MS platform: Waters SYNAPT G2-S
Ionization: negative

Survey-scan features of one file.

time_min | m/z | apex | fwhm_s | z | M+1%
3.67 | 187.943 | 5.6e2 | 25 | - | -
3.67 | 289.887 | 4.3e2 | 8 | - | -
3.67 | 250.909 | 4.3e2 | 5 | - | -
3.67 | 407.819 | 3.5e2 | 6 | - | -
3.67 | 154.974 | 2.3e2 | 19 | - | -
3.67 | 453.824 | 1.6e2 | 21 | - | -
3.68 | 340.835 | 5.7e2 | 7 | - | -
3.68 | 292.872 | 2.4e2 | 13 | - | -
3.68 | 375.855 | 1.7e2 | 9 | - | -
3.70 | 308.868 | 3.4e2 | 14 | - | -
3.70 | 144.944 | 3.0e2 | 11 | - | -
3.70 | 182.902 | 2.2e2 | 9 | - | -
3.70 | 469.829 | 1.9e2 | 10 | - | -
3.70 | 187.930 | 1.9e2 | 10 | - | -
3.72 | 256.960 | 7.0e2 | 9 | - | -
3.72 | 340.855 | 2.8e2 | 8 | - | -
3.72 | 181.898 | 2.3e2 | 8 | - | -
3.72 | 342.825 | 2.2e2 | 10 | - | -
3.72 | 336.894 | 2.0e2 | 9 | - | -
3.72 | 114.934 | 1.7e2 | 11 | - | -
3.72 | 215.868 | 1.5e2 | 11 | - | -
3.72 | 191.946 | 1.5e2 | 11 | - | -
3.72 | 342.852 | 1.3e2 | 6 | - | -
3.75 | 278.905 | 5.9e2 | 8 | - | -
3.75 | 180.901 | 4.7e2 | 24 | - | -
3.75 | 466.821 | 3.5e2 | 10 | - | -
3.75 | 311.834 | 2.8e2 | 8 | - | -
3.75 | 294.832 | 2.1e2 | 28 | - | -
3.75 | 476.815 | 1.6e2 | 10 | - | -
3.76 | 196.895 | 5.8e2 | 6 | - | -
3.76 | 291.888 | 3.2e2 | 13 | - | -
3.76 | 195.910 | 2.7e2 | 9 | - | -
3.76 | 521.774 | 2.6e2 | 10 | - | -
3.76 | 357.840 | 1.6e2 | 11 | - | -
3.78 | 362.880 | 3.0e2 | 29 | - | -
3.78 | 217.863 | 2.6e2 | 16 | - | -
3.78 | 456.865 | 2.2e2 | 7 | - | -
3.78 | 164.897 | 2.2e2 | 25 | - | -
3.80 | 144.960 | 3.9e2 | 16 | - | -
3.80 | 482.813 | 2.3e2 | 13 | - | -
3.80 | 404.846 | 2.2e2 | 18 | - | -
3.80 | 200.882 | 1.6e2 | 12 | - | -
3.82 | 191.936 | 5.8e2 | 18 | - | -
3.82 | 498.786 | 2.8e2 | 15 | - | -
3.82 | 335.893 | 2.8e2 | 17 | - | -
3.82 | 203.937 | 2.7e2 | 7 | - | -
3.83 | 204.995 | 3.4e2 | 14 | - | -
3.83 | 322.890 | 2.0e2 | 26 | - | -
3.83 | 427.864 | 1.7e2 | 9 | - | -
3.83 | 241.909 | 1.4e2 | 7 | - | -
3.85 | 326.905 | 4.6e2 | 22 | - | -
3.85 | 262.860 | 4.1e2 | 30 | - | -
3.85 | 195.913 | 4.1e2 | 17 | - | -
3.85 | 453.787 | 3.0e2 | 9 | - | -
3.85 | 261.853 | 2.5e2 | 27 | - | -
3.85 | 316.871 | 2.3e2 | 7 | - | -
3.85 | 181.900 | 1.9e2 | 9 | - | -
3.85 | 475.804 | 1.3e2 | 9 | - | -
3.87 | 87.925 | 3.8e2 | 18 | - | -
3.87 | 466.829 | 2.8e2 | 15 | - | -
3.87 | 136.863 | 1.3e2 | 11 | - | -
3.88 | 230.956 | 3.0e2 | 29 | - | -
3.88 | 186.931 | 2.6e2 | 24 | - | -
3.88 | 350.837 | 1.9e2 | 8 | - | -
3.88 | 104.929 | 1.8e2 | 16 | - | -
3.88 | 304.871 | 1.4e2 | 7 | - | -
3.90 | 180.914 | 5.3e2 | 17 | - | -
3.90 | 285.910 | 3.6e2 | 4 | - | -
3.90 | 308.871 | 2.4e2 | 15 | - | -
3.90 | 488.815 | 2.1e2 | 6 | - | -
3.90 | 182.956 | 2.1e2 | 9 | - | -
3.90 | 297.831 | 1.9e2 | 7 | - | -
3.90 | 339.205 | 1.6e2 | 9 | - | -
3.92 | 305.863 | 4.4e2 | 12 | - | -
3.92 | 476.779 | 2.9e2 | 6 | - | -
3.92 | 349.865 | 2.4e2 | 12 | - | -
3.92 | 388.876 | 2.3e2 | 12 | - | -
3.92 | 103.017 | 1.8e2 | 5 | - | -
3.92 | 203.940 | 1.7e2 | 7 | - | -
3.92 | 385.837 | 1.6e2 | 8 | - | -
3.92 | 237.909 | 1.2e2 | 5 | - | -
3.94 | 210.950 | 5.5e2 | 14 | - | -
3.94 | 143.938 | 3.4e2 | 15 | - | -
3.94 | 225.899 | 2.7e2 | 23 | - | -
3.94 | 192.931 | 2.7e2 | 11 | - | -
3.94 | 335.888 | 1.3e2 | 6 | - | -
3.95 | 189.958 | 4.1e2 | 9 | - | -
3.95 | 443.838 | 2.7e2 | 15 | - | -
3.95 | 179.935 | 1.9e2 | 9 | - | -
3.97 | 338.862 | 5.3e2 | 13 | - | -
3.97 | 332.867 | 2.9e2 | 10 | - | -
3.97 | 234.917 | 2.3e2 | 21 | - | -
3.97 | 150.984 | 2.0e2 | 5 | - | -
3.97 | 238.916 | 2.0e2 | 10 | - | -
3.97 | 205.935 | 1.7e2 | 12 | - | -
3.99 | 197.900 | 2.1e2 | 14 | - | -
4.00 | 365.888 | 6.3e2 | 47 | - | -
4.00 | 130.967 | 4.2e2 | 28 | - | -
4.00 | 326.848 | 2.7e2 | 15 | - | -
4.00 | 305.872 | 2.2e2 | 11 | - | -
